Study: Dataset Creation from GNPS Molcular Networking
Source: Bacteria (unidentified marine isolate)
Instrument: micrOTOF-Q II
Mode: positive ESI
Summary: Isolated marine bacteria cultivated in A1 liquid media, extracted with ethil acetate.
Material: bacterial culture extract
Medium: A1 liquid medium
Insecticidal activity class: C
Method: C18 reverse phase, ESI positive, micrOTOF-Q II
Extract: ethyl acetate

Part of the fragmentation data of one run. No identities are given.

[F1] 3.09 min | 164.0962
121.053 100
120.038 83
164.093 59
107.041 40
108.049 30
122.054 26
110.069 24
94.035 21
93.029 19
137.075 18
95.068 17
109.058 16
119.033 14
96.056 14

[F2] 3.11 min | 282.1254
136.060 100
119.033 51
137.056 37
264.085 19
128.085 16
110.017 14
112.030 13
263.089 13
173.999 10
94.034 10
109.036 9
184.981 8
127.062 8
158.065 8

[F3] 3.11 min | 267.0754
136.059 100
127.045 22
138.062 20
154.056 20
236.120 18
265.062 16
110.989 14
108.039 14
152.961 13
122.983 8
144.191 7
119.027 5
112.975 3

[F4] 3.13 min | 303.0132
274.101 100
118.067 92
131.072 77
262.970 70
111.052 66
128.064 64
105.071 62
287.223 62
134.974 61
120.080 59
127.106 59
130.088 55
228.077 53
102.044 42

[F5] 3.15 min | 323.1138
323.117 100
321.096 45
131.085 42
212.048 42
113.058 40
110.093 38
160.039 35
304.010 33
109.028 33
95.050 32
123.065 32
261.087 30
105.072 30
305.122 30

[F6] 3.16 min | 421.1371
287.038 100
305.049 45
307.139 32
328.076 28
419.267 12
100.989 9
306.065 9
375.091 8
147.014 8
268.193 7
145.010 7
163.068 7
419.178 7
329.078 7

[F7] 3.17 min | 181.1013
107.046 100
99.043 27
94.034 24
136.059 21
95.056 21
118.046 20
137.032 17
137.085 16
121.110 14
86.873 6
92.017 5

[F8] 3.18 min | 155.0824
99.085 100
91.049 37
108.062 33
100.986 32
124.064 32
107.056 30
98.057 29
130.062 29
126.968 26
112.989 20
120.894 17
132.968 13
97.986 11
127.081 10

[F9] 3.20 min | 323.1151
323.115 100
260.066 54
321.121 39
277.081 33
100.963 33
306.117 27
164.107 25
235.061 25
143.986 23
279.094 23
105.929 22
260.143 22
163.015 21
158.075 21

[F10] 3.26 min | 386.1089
303.015 100
280.044 68
324.076 46
298.060 25
299.067 24
286.028 16
136.073 14
283.073 13
301.052 13
282.027 12
154.088 12
323.059 12
382.116 11
110.063 11

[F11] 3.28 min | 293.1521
97.034 100
151.097 64
162.066 62
159.067 59
97.962 54
124.023 54
277.177 54
150.075 51
132.032 46
273.172 46
161.096 43
149.058 28
264.094 28
169.108 21

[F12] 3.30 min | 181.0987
107.051 100
95.046 22
124.016 22
118.051 18
119.057 17
103.048 15
148.102 13
110.060 13
108.892 6

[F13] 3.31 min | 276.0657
276.062 100
197.108 55
274.100 43
145.961 42
123.059 40
120.053 35
97.928 34
257.224 32
258.113 32
160.022 26
260.951 26
111.987 25
118.056 22
130.067 21

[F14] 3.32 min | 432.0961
317.023 100
301.026 48
137.048 44
321.124 44
318.056 43
387.121 40
107.044 38
299.046 29
319.084 29
386.138 28
343.108 28
109.991 27
340.030 27
125.072 25

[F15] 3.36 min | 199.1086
125.063 100
97.072 79
101.086 64
121.071 59
99.088 56
109.071 52
86.004 50
126.057 50
153.104 50
119.054 49
115.056 48
117.046 48
133.065 46
97.022 44

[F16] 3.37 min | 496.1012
452.087 100
317.033 36
285.030 32
453.088 30
332.173 25
123.085 22
359.014 22
341.029 21
122.070 21
451.071 20
109.056 20
280.993 19
303.022 19
108.082 19

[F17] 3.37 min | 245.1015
125.070 100
181.097 28
126.077 11
136.051 9
98.060 8
127.045 7
110.035 4
162.057 4
102.041 3
116.056 3
112.019 3
130.055 3
97.075 3
115.048 3

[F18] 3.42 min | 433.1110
277.067 100
343.094 74
317.029 62
321.122 57
262.174 55
299.015 55
317.095 55
319.020 51
301.033 51
263.118 49
300.021 47
342.041 47
283.072 42
414.097 42

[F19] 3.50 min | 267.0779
113.024 100
144.044 82
149.980 51
115.011 50
136.079 46
131.059 43
120.097 42
107.047 38
265.139 38
110.057 23
128.912 23
94.050 22
146.050 19
250.158 18

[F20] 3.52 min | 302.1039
130.065 100
99.062 41
113.027 40
287.114 38
110.047 31
284.124 28
107.057 28
266.016 25
285.157 25
268.066 24
116.058 22
135.070 22
159.062 21
300.101 21

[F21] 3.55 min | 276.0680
130.062 100
261.093 86
158.055 78
107.052 64
131.982 40
120.043 40
133.084 39
159.063 37
134.054 36
274.116 35
158.983 31
217.970 31
126.026 29
131.048 29

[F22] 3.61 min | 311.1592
311.157 100
309.128 42
125.070 37
293.156 34
111.092 33
126.022 21
130.086 21
295.184 18
275.126 18
106.062 17
132.979 17
308.897 17
110.020 16
116.054 16

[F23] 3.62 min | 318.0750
274.055 100
276.073 99
306.042 96
113.031 55
316.097 39
156.089 38
145.986 36
126.032 35
143.071 34
299.065 34
102.071 32
288.169 31
125.074 31
114.980 29

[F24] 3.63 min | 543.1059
543.102 100
298.121 54
296.124 48
317.025 45
302.108 39
301.170 31
297.106 26
386.064 25
267.077 23
387.078 23
388.068 23
318.037 20
299.033 19
299.107 19

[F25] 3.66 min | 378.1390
378.141 100
107.052 82
296.163 71
135.056 52
114.042 51
272.076 40
246.103 37
363.315 37
112.069 36
362.139 35
130.074 34
144.035 33
274.039 33
352.054 33

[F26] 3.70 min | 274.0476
130.058 100
272.172 42
96.034 34
258.093 34
99.973 34
137.137 34
102.956 33
111.988 32
230.073 31
153.069 29
191.035 27
106.037 27
105.968 25
121.040 25

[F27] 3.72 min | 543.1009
543.105 100
296.093 45
317.019 37
386.060 33
302.107 25
300.130 25
297.128 21
301.171 20
387.062 19
433.094 18
479.100 17
299.025 14
298.090 12
340.046 12

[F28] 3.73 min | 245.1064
125.069 100
181.100 29
130.062 15
98.054 13
126.073 7
182.100 6
108.046 4
97.066 3
153.105 2
158.070 2

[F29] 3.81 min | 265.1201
107.045 100
113.066 15
110.058 12
108.074 12
136.023 11
153.095 9
91.056 8
220.102 7
100.075 6
109.049 6
94.027 6
98.057 6
106.068 6
120.056 6

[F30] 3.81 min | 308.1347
308.136 100
306.147 9
169.091 6
100.073 6
292.133 5
122.052 5
269.025 5
147.086 5
290.126 5
120.074 5
96.086 5
289.109 5
114.005 5
288.069 5

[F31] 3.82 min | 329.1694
329.170 100
109.080 14
327.173 14
311.156 12
130.058 8
311.259 5
94.060 5
117.078 4
159.059 4
164.093 4
310.088 4
278.079 4
128.052 4
107.041 4

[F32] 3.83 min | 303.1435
286.104 100
130.064 46
136.065 42
126.028 41
284.087 40
98.060 37
133.117 37
114.029 36
121.042 36
105.076 31
139.101 31
156.978 31
257.201 31
288.081 31

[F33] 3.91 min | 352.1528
350.147 100
334.159 99
136.068 63
279.055 62
285.995 58
314.109 47
308.996 45
153.073 37
265.084 35
132.992 34
310.055 30
336.090 30
269.022 28
119.028 27

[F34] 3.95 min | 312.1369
312.141 100
136.054 11
107.046 8
100.068 8
310.131 6
128.047 6
294.131 6
296.159 6
124.035 5
268.107 5
243.936 5
96.036 5
295.065 5
134.061 4

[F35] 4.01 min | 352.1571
352.155 100
107.046 13
350.145 11
329.081 9
136.059 7
137.043 7
275.022 5
98.057 5
124.987 5
109.050 5
151.090 5
316.110 5
122.022 5
267.126 5

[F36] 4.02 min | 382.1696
382.169 100
380.161 45
136.057 13
137.043 9
265.066 8
365.132 8
242.114 6
318.160 6
353.143 6
301.005 5
363.147 5
307.044 5
364.152 5
105.066 5

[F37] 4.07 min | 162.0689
120.055 100
100.074 50
119.052 30
105.066 27
121.054 21
116.986 13
103.047 12
102.030 11
144.070 11
94.044 11
91.049 9
93.048 9
104.981 5

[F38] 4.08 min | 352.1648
350.149 100
314.124 90
333.112 46
334.140 45
119.060 39
311.051 37
335.172 36
290.132 27
331.120 26
285.073 25
101.048 24
264.126 23
303.152 22
268.145 22

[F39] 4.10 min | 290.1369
290.134 100
130.063 85
288.138 30
273.114 25
109.051 19
131.063 19
134.048 16
161.084 15
95.047 14
269.148 14
114.031 13
263.107 13
273.204 13
112.075 12

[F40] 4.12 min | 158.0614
100.070 100
131.064 65
103.047 64
112.019 61
117.960 35
91.052 34
130.055 19
114.980 14
100.013 9

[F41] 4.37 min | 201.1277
123.078 100
115.053 66
143.070 56
117.060 40
142.062 20
127.049 15
104.048 12
128.045 10
89.034 10
102.040 9
108.051 9
96.032 8
116.067 8
92.049 7

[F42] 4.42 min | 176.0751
130.065 100
103.053 66
131.066 22
97.067 11
104.066 11
102.044 8
158.062 8
133.065 8
135.077 7
105.037 6
114.033 5
91.045 5
106.031 5
117.092 5

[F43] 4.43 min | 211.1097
115.060 100
138.073 91
97.037 90
108.070 65
107.050 51
98.061 42
124.074 42
139.061 41
113.096 38
142.078 37
126.151 31
110.069 31
132.049 30
116.058 27

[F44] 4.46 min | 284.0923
130.063 100
158.063 30
110.068 24
159.060 16
109.103 16
120.083 15
103.046 15
129.050 14
123.088 13
268.092 11
112.044 10
131.057 10
268.259 10
134.018 9

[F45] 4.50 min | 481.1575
466.166 100
370.113 99
452.166 99
465.160 97
364.092 95
395.119 95
284.124 91
451.138 79
277.118 75
479.197 70
293.095 67
301.111 67
315.077 67
463.144 67

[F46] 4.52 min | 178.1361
130.067 100
104.052 75
103.055 70
131.066 56
178.132 50
108.075 45
118.065 45
106.062 42
97.069 35
129.051 29
121.056 24
132.074 24
102.042 22
95.033 20

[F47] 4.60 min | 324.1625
324.158 100
306.158 11
130.061 10
110.053 9
136.057 9
304.132 7
286.127 6
289.105 6
307.122 5
94.055 5
226.089 5
120.053 5
248.881 5
121.037 4

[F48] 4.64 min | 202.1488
114.088 100
98.090 82
123.072 47
112.065 38
140.115 37
144.056 37
94.061 34
156.086 34
99.094 32
136.054 28
116.046 27
133.112 26
158.118 25
99.038 23

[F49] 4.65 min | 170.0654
107.068 100
106.064 89
126.088 36
97.061 34
138.035 28
122.056 18
116.065 10

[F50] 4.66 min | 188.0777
97.007 100
106.064 99
99.022 77
139.043 75
138.036 72
140.052 65
107.071 58
170.064 57
94.063 17
112.019 16
152.056 13
113.028 12
141.055 6
121.008 6

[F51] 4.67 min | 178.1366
178.139 100
109.077 82
130.065 71
103.054 68
108.076 63
135.091 62
121.074 54
107.067 53
104.054 46
119.056 38
106.060 33
118.063 33
158.060 33
117.056 28

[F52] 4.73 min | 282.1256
130.063 100
158.059 17
103.048 11
125.065 8
131.069 6
264.106 5
107.047 4
129.056 4
265.099 3
159.066 3
102.040 3
108.040 3
126.074 3
111.090 3

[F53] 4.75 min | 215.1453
141.099 100
93.058 50
117.057 50
103.051 43
130.068 42
138.055 42
122.057 40
126.122 40
169.127 40
96.037 39
107.057 39
139.132 39
86.096 38
170.102 38

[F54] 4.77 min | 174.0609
112.021 100
113.028 74
114.035 49
130.063 31
103.051 22
99.010 17
115.030 7
156.051 6
128.048 4
158.059 4
102.042 3

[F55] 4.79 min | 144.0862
115.049 100
102.044 74
113.025 72
112.017 49
90.043 32
126.040 32
127.031 28
114.064 27
98.055 26
142.062 26
89.029 25
99.014 25
129.033 21
117.058 9

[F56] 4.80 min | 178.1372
178.133 100
121.073 69
130.066 63
108.074 50
106.061 34
135.092 34
131.066 30
107.062 30
133.076 24
122.084 22
109.072 20
137.105 18
102.045 16
97.071 16

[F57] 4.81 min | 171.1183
112.023 100
113.026 66
98.091 33
114.031 21
156.050 17
115.046 11
100.071 10
108.052 9
109.996 9
118.062 9
99.013 9
95.062 8
127.034 6
107.044 6

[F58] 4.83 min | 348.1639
348.166 100
116.014 4
317.134 4
331.118 4
105.064 4
282.100 4
330.209 4
126.084 3
288.148 3
97.023 3
318.023 3
107.040 3
258.130 3
312.096 3

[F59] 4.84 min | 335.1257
136.056 100
130.061 99
290.088 70
333.129 68
259.074 61
316.108 49
94.109 48
273.053 48
318.147 45
176.072 42
95.063 41
119.048 40
120.077 40
274.114 36

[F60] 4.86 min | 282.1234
130.064 100
158.062 24
131.064 11
282.120 9
103.049 9
159.064 6
125.068 3
104.053 2
264.096 2

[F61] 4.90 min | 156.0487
112.019 100
114.038 75
99.011 55
113.031 49
103.047 26
129.044 22
130.065 12
113.967 8
111.908 3
78.886 2

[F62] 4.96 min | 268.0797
103.051 100
130.056 99
169.072 57
266.148 54
128.003 43
133.049 42
127.064 39
134.042 39
108.069 37
102.039 35
91.049 32
109.060 31
156.061 31
115.039 26

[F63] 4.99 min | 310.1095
130.063 100
103.051 55
292.102 41
293.123 40
158.064 37
123.076 32
285.097 22
142.058 22
136.058 20
266.105 20
308.150 20
107.093 20
121.077 19
267.104 19

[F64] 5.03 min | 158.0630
130.061 100
102.043 79
114.043 48
103.047 40
143.060 29
129.947 21
111.924 15
112.941 13
133.849 10

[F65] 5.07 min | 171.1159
114.039 100
99.102 41
96.058 40
112.022 36
155.060 36
98.066 32
115.037 30
95.054 29
130.066 29
107.059 27
102.048 26
127.035 24
94.063 16
94.991 9

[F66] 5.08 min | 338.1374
130.065 100
338.140 53
158.060 47
336.138 37
107.046 18
110.058 14
159.068 13
322.167 11
131.060 10
320.080 10
321.124 9
90.030 8
103.044 7
108.074 7

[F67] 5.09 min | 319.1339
319.137 100
301.114 39
300.102 24
317.125 21
302.102 13
265.091 10
299.113 10
115.069 9
283.097 9
119.055 9
130.069 9
117.050 7
141.067 7
275.079 7

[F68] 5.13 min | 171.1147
114.083 100
98.086 65
97.053 55
99.053 52
96.080 50
112.132 49
103.060 47
105.034 47
126.086 43
129.061 43
102.038 41
111.015 30
126.031 22

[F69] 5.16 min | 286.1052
130.064 100
158.063 27
131.069 18
103.050 10
159.062 10
143.068 6
268.105 6
284.093 4
132.113 4
97.015 3
112.030 3
104.054 3
266.084 3
267.082 3

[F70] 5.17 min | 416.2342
416.234 100
414.153 23
311.069 15
299.149 14
109.021 14
326.132 12
271.169 12
115.067 11
371.123 11
287.177 11
256.075 11
397.214 11
123.088 10
286.985 10

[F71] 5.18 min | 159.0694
103.054 100
114.088 75
117.050 43
130.061 39
131.069 36
144.038 36
102.047 34
98.090 30
128.039 27
131.968 8

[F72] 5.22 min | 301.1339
301.132 100
130.061 73
144.081 55
143.075 18
159.064 17
145.083 13
103.050 12
129.054 8
115.058 7
146.063 7
283.262 6
267.101 5
299.118 5
116.054 5

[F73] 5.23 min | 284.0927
130.063 100
158.057 29
159.061 12
103.049 10
131.066 6
115.056 5
133.052 3
265.082 3
282.098 2
97.035 2

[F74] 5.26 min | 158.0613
130.060 100
114.101 28
102.049 27
131.063 25
116.054 24
115.049 21
107.047 17
111.079 16
109.059 14
117.065 14
103.058 13
139.039 12
156.103 12
91.044 12

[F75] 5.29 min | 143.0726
113.030 100
112.021 37
102.035 20
98.004 16

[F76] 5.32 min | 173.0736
102.043 100
129.051 69
130.063 39
103.045 29
112.021 24
128.046 18
114.035 15
113.032 13
100.009 5
89.032 4
101.031 4
105.064 4
146.058 4
156.068 4

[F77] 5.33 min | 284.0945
130.064 100
158.057 35
103.049 10
159.068 9
267.088 9
131.067 8
129.059 5
104.048 5
133.048 5
115.051 4
102.042 3
266.075 3
282.181 3
123.081 2

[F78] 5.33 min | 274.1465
144.077 100
130.067 51
143.070 33
103.062 28
158.053 28
154.059 27
117.052 25
257.129 23
128.055 20
120.093 18
145.080 17
105.034 16
256.084 16
152.081 14

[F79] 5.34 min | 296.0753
130.060 100
136.059 46
110.050 43
281.079 42
278.145 41
97.071 40
280.085 38
253.091 37
166.060 35
252.106 32
96.048 31
193.123 30
202.064 30
139.080 29

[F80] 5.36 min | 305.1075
305.109 100
277.111 48
278.111 13
122.066 11
123.079 9
279.115 7
97.006 3
124.086 3
109.047 2
102.047 2
138.045 2
303.113 2
129.052 2
105.053 2

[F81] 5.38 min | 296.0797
110.039 100
154.023 58
106.062 49
277.128 49
278.084 39
118.062 36
251.075 36
122.076 35
135.043 32
136.002 32
279.143 32
97.010 29
99.023 28
141.023 28

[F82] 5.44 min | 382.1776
382.173 100
380.172 21
364.150 18
130.065 18
339.142 13
366.180 11
158.059 9
363.174 7
338.136 7
105.037 5
159.063 5
362.127 5
145.079 4
106.051 4

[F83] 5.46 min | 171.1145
102.043 100
129.058 80
114.090 48
98.094 25
128.047 25
95.056 21
97.059 20
105.070 17
115.048 16
113.034 15
104.046 13
130.039 11
112.017 11
126.118 11

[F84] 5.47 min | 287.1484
287.151 100
122.071 7
103.050 6
130.063 5
271.108 5
285.179 4
269.124 4
123.078 4
96.078 3
158.055 3
116.053 2
140.028 2
117.085 2
268.101 2

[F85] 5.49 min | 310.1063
130.062 100
292.100 36
158.062 21
308.133 19
266.090 16
271.040 15
159.064 14
103.049 12
121.028 12
131.073 8
293.105 8
136.072 8
291.106 8
110.048 6

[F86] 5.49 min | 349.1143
130.062 100
347.151 30
158.063 28
331.101 11
262.098 9
131.063 8
304.136 8
316.113 8
259.108 7
111.047 6
300.065 6
287.051 5
306.130 5
133.023 5

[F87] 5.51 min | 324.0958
130.064 100
158.059 46
322.131 38
159.062 30
308.139 27
307.142 24
279.140 17
107.061 15
257.093 15
167.072 14
289.093 14
160.059 12
145.051 12
265.107 11

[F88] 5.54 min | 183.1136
108.062 100
140.036 72
102.042 63
95.051 61
124.087 52
111.035 49
139.030 44
106.067 41
96.037 39
132.958 39
141.066 34
103.048 32
114.035 31
121.066 31

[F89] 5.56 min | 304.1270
285.124 100
123.078 54
286.122 34
115.055 25
262.117 21
98.054 20
288.066 19
287.126 18
130.062 17
261.127 15
302.120 13
277.104 12
260.093 11
101.018 10

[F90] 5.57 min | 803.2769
283.102 100
543.161 59
544.152 58
284.103 37
545.147 24
482.530 17
546.199 17
356.058 15
342.120 15
367.100 15
505.064 15
325.124 14
443.148 14
324.132 13

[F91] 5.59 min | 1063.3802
543.153 100
544.157 33
499.158 23
803.273 18
802.269 16
545.154 14
333.056 12
542.155 12
500.160 7
804.277 6
805.279 5
576.146 5
584.176 5
578.121 4
